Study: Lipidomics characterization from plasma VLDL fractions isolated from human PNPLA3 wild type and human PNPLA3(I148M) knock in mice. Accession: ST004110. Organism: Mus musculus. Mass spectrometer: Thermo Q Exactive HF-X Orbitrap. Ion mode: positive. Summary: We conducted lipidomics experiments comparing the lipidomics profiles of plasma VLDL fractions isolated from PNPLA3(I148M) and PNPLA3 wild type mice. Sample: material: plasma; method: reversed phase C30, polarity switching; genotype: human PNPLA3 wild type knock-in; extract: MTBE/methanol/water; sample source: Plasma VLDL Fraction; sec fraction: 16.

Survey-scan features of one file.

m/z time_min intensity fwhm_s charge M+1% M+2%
689.6440 17.42 1.1e5 23 - - -
246.2428 17.42 1.0e5 10 - - -
225.1961 17.42 9.9e4 7 - - -
343.2457 17.44 1.3e5 56 - - -
321.2642 17.44 1.2e5 8 - - -
409.3718 17.44 1.1e5 8 - - -
261.1962 17.44 1.1e5 7 - - -
456.4201 17.45 2.2e5 7 - - -
381.3404 17.45 1.2e5 18 - - -
241.1547 17.47 1.1e5 6 - - -
637.6248 17.48 1.4e5 27 - - -
272.9697 17.50 1.1e5 10 - - -
476.3069 17.50 1.1e5 7 - - -
329.1569 17.51 1.0e5 26 - - -
281.2336 17.53 1.1e5 47 - - -
593.5983 17.54 3.3e5 7 1 39 -
615.5807 17.54 2.5e5 7 1 48 -
578.5708 17.54 1.3e5 12 - - -
747.5235 17.54 9.9e4 5 - - -
251.1254 17.56 1.2e5 11 - - -
723.5119 17.56 1.2e5 4 - - -
261.2425 17.57 1.2e5 18 - - -
266.2228 17.57 1.0e5 5 - - -
771.6117 17.59 4.7e5 11 1 52 -
293.2088 17.59 1.4e5 64 - - -
413.3240 17.59 1.3e5 48 - - -
792.6715 17.60 2.0e5 12 - - -
277.0694 17.60 1.6e5 52 - - -
797.6277 17.60 1.5e5 10 - - -
235.1916 17.60 1.2e5 24 - - -
1022.3039 17.61 2.1e5 6 - - -
209.1649 17.61 1.6e5 103 - - -
295.2244 17.61 1.4e5 26 - - -
242.0348 17.61 1.3e5 33 - - -
340.3323 17.61 1.1e5 14 - - -
212.1757 17.61 1.1e5 19 - - -
1048.3198 17.63 3.6e5 5 1 105 72
219.1450 17.63 2.5e5 352 - - -
432.2383 17.63 1.4e5 13 - - -
745.5962 17.63 1.3e5 6 - - -
228.1170 17.63 1.0e5 9 - - -
1023.3036 17.64 2.5e5 4 1 57 -
1047.3214 17.64 2.2e5 4 - - -
239.0802 17.64 1.4e5 43 - - -
353.1932 17.64 1.3e5 10 - - -
364.3057 17.64 1.3e5 9 - - -
228.1457 17.64 1.2e5 12 - - -
335.2554 17.64 1.1e5 22 - - -
271.1765 17.64 9.9e4 6 - - -
385.2926 17.66 2.2e5 268 - - -
421.3520 17.66 1.8e5 233 - - -
740.6411 17.66 1.6e5 10 - - -
522.5082 17.66 1.2e5 9 - - -
240.1081 17.66 1.2e5 19 - - -
294.2278 17.66 1.2e5 11 - - -
335.9782 17.66 1.1e5 11 - - -
956.8771 17.67 1.9e5 6 - - -
202.1438 17.67 1.6e5 186 - - -
665.5994 17.67 1.5e5 30 - - -
275.1467 17.67 1.3e5 17 - - -
210.0853 17.67 1.3e5 13 - - -
233.1536 17.67 1.2e5 17 - - -
354.2852 17.67 1.1e5 24 - - -
341.1118 17.67 1.1e5 27 - - -
320.2559 17.67 1.0e5 12 - - -
601.4721 17.67 9.8e4 12 - - -
409.2551 17.70 1.4e5 47 - - -
295.1514 17.70 1.3e5 8 - - -
747.5237 17.70 1.2e5 26 - - -
748.5217 17.70 1.2e5 6 - - -
476.3068 17.70 1.0e5 11 - - -
919.8818 17.72 1.7e5 5 1 57 -
240.1706 17.72 1.6e5 153 - - -
497.4249 17.72 1.5e5 20 - - -
420.3322 17.72 1.4e5 7 - - -
274.2015 17.72 1.4e5 36 - - -
207.1493 17.72 1.3e5 43 - - -
740.5787 17.72 1.3e5 18 - - -
557.4460 17.72 1.1e5 13 - - -
366.1395 17.72 1.1e5 42 - - -
321.2037 17.72 1.1e5 9 - - -
368.3161 17.72 1.1e5 7 - - -
512.3014 17.73 1.7e5 186 - - -
217.1198 17.75 1.2e5 6 - - -
208.0395 17.75 1.1e5 6 - - -
619.5969 17.75 1.0e5 24 - - -
272.1856 17.75 1.0e5 9 - - -
291.2538 17.76 1.4e5 97 - - -
281.1597 17.76 1.3e5 12 - - -
299.2195 17.76 1.2e5 12 - - -
1071.9402 17.76 1.2e5 11 - - -
243.0195 17.76 1.1e5 8 - - -
240.1899 17.78 1.5e5 65 - - -
214.1802 17.78 1.5e5 24 - - -
295.2243 17.78 1.4e5 51 - - -
633.6300 17.78 1.3e5 15 - - -
266.1476 17.78 1.2e5 23 - - -
215.1755 17.78 1.2e5 46 - - -
270.1559 17.78 1.2e5 13 - - -
267.1437 17.78 1.1e5 6 - - -
751.6332 17.78 1.1e5 15 - - -
365.1924 17.78 1.1e5 11 - - -
243.1564 17.79 2.9e5 273 - - -
987.8464 17.79 2.1e5 5 - - -
965.8661 17.79 1.4e5 4 - - -
204.1241 17.79 1.3e5 13 - - -
341.1571 17.79 1.2e5 8 - - -
676.6038 17.81 3.2e5 6 1 50 -
453.3983 17.81 1.6e5 127 - - -
262.1132 17.81 1.5e5 116 - - -
267.1931 17.81 1.3e5 36 - - -
408.3325 17.81 1.2e5 20 - - -
337.1606 17.81 1.2e5 7 - - -
506.4729 17.81 1.1e5 10 - - -
211.1441 17.81 1.0e5 10 - - -
535.5027 17.82 1.2e5 17 - - -
321.2401 17.82 1.1e5 6 - - -
814.7156 17.82 1.1e5 9 - - -
295.1513 17.82 1.0e5 16 - - -
381.1496 17.83 1.4e5 67 - - -
732.5478 17.83 1.4e5 35 - - -
251.1254 17.83 1.3e5 15 - - -
263.1494 17.83 1.2e5 19 - - -
670.6339 17.85 1.2e5 11 - - -
224.7762 17.86 1.1e5 10 - - -
801.6850 17.88 1.6e5 11 - - -
689.6439 17.88 1.4e5 20 - - -
235.1184 17.88 1.2e5 8 - - -
329.1571 17.89 1.2e5 6 - - -
257.1144 17.89 1.1e5 9 - - -
360.3238 17.91 1.2e5 12 - - -
381.3405 17.92 1.3e5 26 - - -
294.2279 17.92 1.1e5 6 - - -
240.1080 17.92 1.0e5 14 - - -
564.5365 17.94 1.5e5 57 - - -
272.9697 17.94 1.5e5 38 - - -
335.9784 17.94 1.4e5 11 - - -
740.5788 17.94 1.2e5 10 - - -
703.5404 17.94 1.2e5 13 - - -
337.1607 17.95 1.3e5 9 - - -
264.1812 17.95 1.2e5 21 - - -
506.5130 17.95 9.9e4 18 - - -
637.6248 17.97 1.4e5 11 - - -
1052.9477 17.97 1.4e5 4 - - -
208.0395 17.97 1.2e5 8 - - -
243.0195 17.97 1.1e5 8 - - -
302.2337 17.97 1.1e5 17 - - -
1026.9341 17.98 2.2e5 6 - - -
429.3190 17.98 1.9e5 140 - - -
277.0693 17.98 1.7e5 8 - - -
1011.9172 17.98 1.5e5 4 - - -
522.5079 17.98 1.4e5 9 - - -
263.1866 17.98 1.2e5 13 - - -
261.1962 17.98 1.2e5 17 - - -
407.3351 17.98 1.2e5 19 - - -
533.5411 18.00 3.7e5 140 - - -
563.5336 18.00 3.1e5 129 - - -
282.1176 18.00 1.6e5 34 - - -
744.5934 18.00 1.2e5 4 - - -
215.1392 18.00 1.0e5 20 - - -
230.1239 18.01 4.3e5 381 - - -
648.6290 18.01 1.5e5 4 - - -
211.1442 18.01 1.0e5 10 - - -
291.2537 18.03 1.3e5 7 - - -
274.2015 18.03 1.1e5 5 - - -
272.1857 18.04 1.0e5 8 - - -
534.5444 18.05 1.8e5 120 - - -
335.2192 18.05 1.2e5 55 - - -
541.4510 18.05 1.1e5 29 - - -
987.8471 18.05 1.1e5 4 - - -
252.1448 18.07 1.7e5 415 - - -
703.5403 18.07 1.2e5 4 - - -
432.2806 18.08 1.7e5 416 - - -
267.1931 18.08 1.3e5 10 - - -
432.2384 18.08 1.3e5 22 - - -
313.2350 18.08 1.1e5 7 - - -
341.1119 18.10 1.2e5 21 - - -
267.1435 18.10 1.0e5 10 - - -
409.1983 18.11 1.3e5 39 - - -
251.1253 18.11 1.2e5 7 - - -
229.1913 18.11 1.0e5 6 - - -
293.2087 18.13 1.4e5 33 - - -
278.1601 18.13 1.3e5 13 - - -
212.1758 18.13 1.3e5 7 - - -
273.1312 18.13 1.2e5 25 - - -
266.1476 18.13 1.1e5 15 - - -
281.1595 18.13 1.1e5 11 - - -
339.2141 18.14 1.7e5 78 - - -
257.1360 18.14 1.6e5 312 - - -
513.4198 18.14 1.4e5 106 - - -
329.1571 18.14 1.0e5 9 - - -
1123.3383 18.16 4.0e5 4 1 68 -
1122.3393 18.16 3.3e5 5 - - -
257.1723 18.16 1.9e5 394 - - -
1096.3241 18.16 1.9e5 4 - - -
1121.3399 18.16 1.8e5 4 - - -
1098.3224 18.16 1.7e5 3 - - -
224.7756 18.16 1.6e5 18 - - -
245.1722 18.16 1.5e5 15 - - -
343.2457 18.16 1.3e5 23 - - -
364.3055 18.16 1.3e5 43 - - -
320.2559 18.16 1.2e5 11 - - -
201.1234 18.16 1.1e5 13 - - -
341.2300 18.16 1.1e5 15 - - -
245.1609 18.16 1.1e5 11 - - -
211.0927 18.17 1.6e5 30 - - -
801.4948 18.17 1.3e5 23 - - -
215.1756 18.17 1.2e5 4 - - -
217.1197 18.17 1.2e5 12 - - -
714.6881 18.19 2.8e5 7 1 42 -
697.6615 18.19 1.8e5 4 - - -
497.4245 18.19 1.3e5 4 - - -
264.1813 18.19 1.1e5 10 - - -
785.6886 18.19 1.0e5 13 - - -
337.1981 18.19 1.0e5 17 - - -
719.6461 18.20 3.5e5 12 1 58 -
392.2879 18.20 1.2e5 13 - - -
335.9783 18.20 1.2e5 19 - - -
564.5363 18.20 1.1e5 14 - - -
226.1299 18.22 1.8e5 295 - - -
321.2644 18.23 1.4e5 18 - - -
279.1575 18.23 1.3e5 39 - - -
214.1802 18.24 1.3e5 10 - - -
751.6332 18.24 1.3e5 15 - - -
278.2690 18.26 1.3e5 4 - - -
251.1255 18.26 1.3e5 9 - - -
321.2036 18.27 1.3e5 7 - - -
337.1604 18.27 1.3e5 16 - - -
272.1856 18.29 1.5e5 35 - - -
212.1758 18.29 1.2e5 13 - - -
240.1079 18.30 1.1e5 15 - - -
291.2538 18.32 1.5e5 33 - - -
251.2231 18.32 1.5e5 40 - - -
335.2190 18.32 1.3e5 18 - - -
333.2398 18.32 1.3e5 74 - - -
263.1866 18.32 1.3e5 35 - - -
341.2301 18.32 1.2e5 13 - - -
373.1833 18.32 1.1e5 17 - - -
283.0701 18.32 1.1e5 9 - - -
301.1262 18.32 1.0e5 6 - - -
266.2229 18.33 9.9e4 6 - - -
732.5475 18.35 1.2e5 13 - - -
275.1467 18.35 1.0e5 7 - - -
366.1395 18.36 1.3e5 13 - - -
245.1722 18.36 1.2e5 5 - - -
1000.9020 18.36 1.2e5 15 - - -
341.1117 18.36 1.1e5 15 - - -
219.1240 18.36 9.8e4 14 - - -
378.3212 18.38 1.8e5 69 - - -
409.1983 18.38 1.5e5 13 - - -
266.1476 18.38 1.4e5 10 - - -
281.2336 18.38 1.4e5 12 - - -
210.0852 18.38 1.4e5 6 - - -
204.1241 18.38 1.3e5 11 - - -
432.2384 18.38 1.1e5 9 - - -
241.1547 18.38 1.0e5 8 - - -
268.1398 18.39 1.9e5 380 - - -
353.1934 18.39 1.1e5 5 - - -
535.5026 18.39 1.0e5 8 - - -
815.7004 18.42 3.4e5 11 1 48 -
293.2088 18.42 1.3e5 22 - - -
744.6737 18.44 1.3e5 19 - - -
801.4948 18.44 1.3e5 9 - - -
263.1493 18.44 1.3e5 31 - - -
770.6906 18.45 1.3e5 41 - - -
562.5755 18.45 1.3e5 5 - - -
381.3406 18.45 1.2e5 18 - - -
392.2882 18.45 1.2e5 12 - - -
222.1348 18.45 1.2e5 11 - - -
211.1692 18.45 1.0e5 8 - - -
531.5254 18.45 1.0e5 12 - - -
235.1176 18.45 9.9e4 11 - - -
203.1504 18.46 1.2e5 36 - - -
356.2853 18.48 2.2e5 279 - - -
240.1531 18.48 1.6e5 144 - - -
235.1915 18.48 1.6e5 31 - - -
229.1048 18.48 1.5e5 59 - - -
258.1562 18.48 1.4e5 72 - - -
637.6247 18.48 1.4e5 29 - - -
276.1568 18.48 1.2e5 11 - - -
430.3641 18.48 1.2e5 18 - - -
327.2020 18.48 1.2e5 8 - - -
510.4033 18.48 1.1e5 7 - - -
319.2240 18.49 1.2e5 7 - - -
748.5226 18.49 1.2e5 15 - - -
1052.9475 18.51 2.6e5 4 - - -
1011.9185 18.51 2.4e5 6 1 68 -
341.1571 18.51 1.3e5 13 - - -
286.2378 18.51 1.2e5 5 - - -
703.5408 18.51 1.1e5 9 - - -
325.2599 18.51 1.0e5 5 - - -
1026.9320 18.52 3.0e5 5 1 67 -
294.2278 18.52 9.9e4 6 - - -
266.1385 18.54 1.2e5 11 - - -
278.2690 18.55 1.4e5 11 - - -
732.5476 18.57 1.1e5 10 - - -
224.7755 18.58 1.4e5 72 - - -
315.1226 18.58 1.1e5 10 - - -
1157.3280 18.60 4.3e5 5 1 68 -
1182.3447 18.60 4.0e5 5 1 88 64
1199.3539 18.60 3.7e5 5 - - -
1155.3280 18.60 3.6e5 5 1 98 -
1181.3432 18.60 2.8e5 6 - - -
1196.3592 18.60 2.2e5 5 1 105 80
1171.3443 18.60 1.7e5 4 - - -
469.3933 18.61 1.9e5 408 - - -
228.1457 18.61 1.2e5 17 - - -
228.1170 18.63 1.1e5 17 - - -
333.2397 18.64 1.3e5 19 - - -
249.1464 18.64 1.1e5 13 - - -
365.1923 18.64 1.1e5 9 - - -
341.1118 18.65 1.3e5 6 - - -
245.1721 18.65 1.2e5 18 - - -
217.1199 18.65 1.1e5 19 - - -
592.5673 18.65 1.0e5 14 - - -
399.3084 18.67 4.7e5 231 - - -
605.5995 18.67 2.5e5 144 - - -
425.2873 18.67 2.1e5 319 - - -
343.2243 18.67 1.9e5 255 - - -
413.3237 18.67 1.4e5 15 - - -
541.4511 18.67 1.2e5 6 - - -
392.2879 18.68 1.5e5 21 - - -
320.2559 18.68 1.3e5 17 - - -
309.1673 18.68 1.3e5 9 - - -
497.4246 18.68 1.3e5 33 - - -
245.1609 18.68 1.3e5 10 - - -
275.1467 18.68 1.1e5 4 - - -
353.1934 18.68 1.1e5 9 - - -
201.1235 18.68 1.1e5 10 - - -
329.1571 18.68 1.1e5 6 - - -
1017.8939 18.70 2.3e5 5 - - -
995.9126 18.70 1.9e5 5 - - -
255.1450 18.70 1.5e5 232 - - -
360.3237 18.70 1.2e5 19 - - -
549.5366 18.70 1.2e5 13 - - -
211.1441 18.70 1.2e5 11 - - -
210.0985 18.70 1.2e5 32 - - -
531.5252 18.70 1.1e5 8 - - -
409.1985 18.71 1.1e5 10 - - -
331.2092 18.73 1.6e5 90 - - -
216.1457 18.73 1.5e5 18 - - -
293.2088 18.73 1.4e5 5 - - -
278.2692 18.73 1.1e5 6 - - -
335.2192 18.73 1.1e5 15 - - -
283.2244 18.76 2.7e5 288 - - -
311.1446 18.76 1.5e5 76 - - -
235.1916 18.76 1.4e5 40 - - -
307.1880 18.76 1.2e5 11 - - -
562.5762 18.76 1.0e5 8 - - -
487.3610 18.79 1.0e5 8 - - -
453.3983 18.80 1.7e5 97 - - -
496.3849 18.80 1.3e5 61 - - -
321.2643 18.80 1.3e5 21 - - -
785.6881 18.80 1.2e5 16 - - -
483.2718 18.80 1.1e5 11 - - -
242.1611 18.80 1.0e5 13 - - -
207.1493 18.82 1.4e5 56 - - -
761.6727 18.82 1.3e5 13 - - -
814.7155 18.82 1.3e5 18 - - -
432.2384 18.82 1.1e5 17 - - -
267.1435 18.82 1.0e5 8 - - -
261.2425 18.83 1.5e5 18 - - -
335.9783 18.83 1.1e5 25 - - -
235.1180 18.84 1.2e5 12 - - -
261.1961 18.84 1.2e5 12 - - -
295.2243 18.86 1.6e5 15 - - -
647.5589 18.86 1.3e5 7 - - -
692.6151 18.86 1.2e5 16 - - -
233.1535 18.86 1.2e5 8 - - -
217.1198 18.86 1.2e5 18 - - -
240.1081 18.86 1.1e5 7 - - -
283.0701 18.86 1.0e5 10 - - -
221.1760 18.87 1.8e5 343 - - -
669.6287 18.87 1.4e5 21 - - -
353.2296 18.87 1.1e5 24 - - -
321.2034 18.87 1.0e5 5 - - -
366.1395 18.87 9.9e4 11 - - -
267.1930 18.89 1.2e5 30 - - -
354.2852 18.89 1.1e5 11 - - -
204.1344 18.89 1.0e5 6 - - -
549.5361 18.89 1.0e5 9 - - -
323.2190 18.90 1.6e5 365 - - -
294.2276 18.90 1.2e5 6 - - -
305.1575 18.90 1.2e5 6 - - -
248.1121 18.90 1.2e5 11 - - -
766.7173 18.90 1.1e5 18 - - -
665.5996 18.92 1.7e5 78 - - -
271.1765 18.95 1.6e5 33 - - -
218.1081 18.95 1.4e5 18 - - -
432.2383 18.95 1.3e5 11 - - -
220.9346 18.95 1.1e5 16 - - -
279.1440 18.95 1.1e5 12 - - -
245.1720 18.96 1.2e5 4 - - -
341.1117 18.96 1.1e5 4 - - -
617.6347 18.96 1.1e5 14 - - -
270.1426 18.96 1.1e5 9 - - -
760.8634 19.01 1.6e5 4 - - -
281.2336 19.01 1.3e5 7 - - -
378.3213 19.04 1.3e5 11 - - -
222.1349 19.04 1.3e5 47 - - -
